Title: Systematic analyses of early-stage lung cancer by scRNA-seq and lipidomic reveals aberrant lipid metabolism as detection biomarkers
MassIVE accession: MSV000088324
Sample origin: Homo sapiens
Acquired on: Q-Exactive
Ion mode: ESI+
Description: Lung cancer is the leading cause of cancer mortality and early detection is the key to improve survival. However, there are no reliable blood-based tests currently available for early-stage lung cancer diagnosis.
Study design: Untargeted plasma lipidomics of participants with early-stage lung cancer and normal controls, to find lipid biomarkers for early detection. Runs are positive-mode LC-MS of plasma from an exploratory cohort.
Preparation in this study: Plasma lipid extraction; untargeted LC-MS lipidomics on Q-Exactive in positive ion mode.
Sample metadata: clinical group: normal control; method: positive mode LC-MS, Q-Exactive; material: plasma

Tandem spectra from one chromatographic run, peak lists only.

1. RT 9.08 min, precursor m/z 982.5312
86.0971, 23
125.0001, 13
184.0735, 100
185.0771, 5
982.5334, 13

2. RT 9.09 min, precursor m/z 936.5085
86.0971, 26
125.0001, 12
184.0736, 100
185.0767, 4
681.5072, 7
936.5115, 16

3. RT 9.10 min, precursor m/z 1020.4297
86.0971, 34
91.9328, 4
125.0002, 17
184.0736, 100
185.0772, 5
198.0885, 6

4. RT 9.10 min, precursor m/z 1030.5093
86.0972, 27
91.9314, 7
125.0003, 15
184.0737, 100
185.0772, 6
198.0894, 6
1030.5055, 29

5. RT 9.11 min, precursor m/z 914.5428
86.0971, 19
125.0001, 12
184.0735, 100
914.5466, 10

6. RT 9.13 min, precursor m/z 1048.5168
86.0971, 25
125.0001, 14
184.0736, 100
185.0772, 6
1048.5188, 24

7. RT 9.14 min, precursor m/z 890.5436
86.0971, 20
125.0001, 10
184.0736, 100
185.0774, 4
890.5505, 9

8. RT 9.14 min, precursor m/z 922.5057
86.0971, 19
125.0001, 10
184.0736, 100
185.0770, 8
922.5070, 5

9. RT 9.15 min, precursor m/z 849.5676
86.0971, 19
125.0001, 11
184.0736, 100
185.0771, 9

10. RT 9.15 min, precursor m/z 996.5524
86.0970, 23
125.0001, 13
184.0735, 100
185.0768, 5
996.5590, 11

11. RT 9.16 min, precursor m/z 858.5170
60.0816, 5
86.0971, 27
125.0001, 12
184.0735, 100
198.0892, 11
858.5180, 17

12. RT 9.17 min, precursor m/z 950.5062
86.0971, 25
125.0001, 12
184.0735, 100
185.0771, 6
198.0893, 5
950.5101, 16

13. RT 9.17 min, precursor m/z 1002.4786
86.0971, 26
125.0002, 16
184.0736, 100
185.0774, 6
1002.4850, 19

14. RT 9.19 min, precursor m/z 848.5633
86.0971, 17
125.0001, 10
184.0736, 100
185.0771, 7
848.5530, 6

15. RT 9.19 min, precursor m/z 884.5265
86.0971, 22
125.0001, 11
184.0736, 100
185.0771, 6
884.5261, 12

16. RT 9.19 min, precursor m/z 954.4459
86.0971, 26
125.0002, 13
184.0736, 100
185.0774, 6
954.4542, 18

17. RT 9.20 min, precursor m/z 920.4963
86.0971, 19
125.0002, 11
184.0736, 100
185.0773, 5
920.5065, 5

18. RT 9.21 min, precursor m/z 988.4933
86.0971, 20
125.0001, 13
184.0735, 100
185.0774, 6
988.4971, 16

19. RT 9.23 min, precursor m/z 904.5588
86.0971, 19
125.0001, 11
184.0735, 100
904.5631, 13

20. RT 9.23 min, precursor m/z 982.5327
86.0971, 21
125.0002, 13
184.0736, 100
185.0772, 6
982.5369, 11

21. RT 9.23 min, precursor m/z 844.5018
86.0971, 18
125.0001, 10
184.0736, 100
844.5010, 9

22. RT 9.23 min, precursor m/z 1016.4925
86.0971, 28
125.0002, 16
184.0736, 100
185.0767, 5
198.0894, 8
1016.4911, 24

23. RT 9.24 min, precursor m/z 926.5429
86.0971, 35
125.0002, 15
146.9818, 11
184.0736, 100
185.0778, 7
671.5218, 29
672.5267, 11
867.4720, 6
926.5400, 31

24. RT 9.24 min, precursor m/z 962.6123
86.0971, 19
125.0002, 9
184.0736, 100
904.5612, 18
905.5651, 7

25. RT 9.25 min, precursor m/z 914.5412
86.0971, 21
125.0001, 10
184.0736, 100
914.5420, 14

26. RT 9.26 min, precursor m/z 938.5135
86.0971, 25
91.9311, 4
125.0002, 14
184.0736, 100
185.0777, 4
938.5168, 16

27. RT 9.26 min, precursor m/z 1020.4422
86.0971, 30
125.0001, 16
184.0737, 100
185.0771, 6
198.0895, 6
203.1066, 6
259.1696, 29
260.1733, 7
1020.4444, 30

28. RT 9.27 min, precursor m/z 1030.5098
86.0971, 26
125.0001, 16
184.0736, 100
185.0775, 6
1030.5089, 23

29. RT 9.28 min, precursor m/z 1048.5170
86.0971, 22
125.0001, 15
184.0736, 100
185.0773, 5
1048.5183, 22

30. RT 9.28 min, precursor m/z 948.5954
86.0971, 21
125.0001, 10
184.0736, 100
198.0892, 4
890.5445, 16
891.5469, 5
